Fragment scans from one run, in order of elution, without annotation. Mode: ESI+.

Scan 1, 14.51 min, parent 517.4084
strong (>30%): 236.137 517.412
medium (5-30%): 193.131 457.378
weak (<5%): 50.008 60.995 66.987 160.830 360.183 391.106

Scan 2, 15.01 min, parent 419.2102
strong (>30%): 84.960 131.001 149.012 419.210
medium (5-30%): 56.965 102.970 112.991 347.226 373.204
weak (<5%): 167.024 317.178 345.210 354.404 404.949

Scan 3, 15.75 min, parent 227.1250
strong (>30%): 90.977
medium (5-30%): 137.060 141.038 150.044 158.964 195.104 204.109
weak (<5%): 56.965 128.031 132.033 137.036 213.114

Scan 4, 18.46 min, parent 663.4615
strong (>30%): 271.096 273.112
medium (5-30%): 241.086 283.095 315.122 449.267 467.279
weak (<5%): 164.886 264.962 297.111 396.087 535.628 553.149 583.408

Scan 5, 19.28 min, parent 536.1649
strong (>30%): 167.055 299.062
medium (5-30%): 73.047 91.057 149.045 239.095 281.051 344.978 359.027 415.037
weak (<5%): 221.084 223.063 225.043 283.030

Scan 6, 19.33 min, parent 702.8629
strong (>30%): 90.977 158.964 226.951
medium (5-30%): 294.939 362.925
weak (<5%): 415.172 430.913

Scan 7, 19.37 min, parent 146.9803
strong (>30%): 123.964 124.015
medium (5-30%): 64.928 142.025
weak (<5%): 97.008 105.954 122.019

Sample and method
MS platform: Q Exactive
Preparation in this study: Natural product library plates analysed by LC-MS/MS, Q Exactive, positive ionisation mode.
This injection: material: natural product library plate; method: Q Exactive, positive mode
Data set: NIH NPAC ACONN Natural Products - Q-Exactive - Positive
Tags: Natural Products
Repository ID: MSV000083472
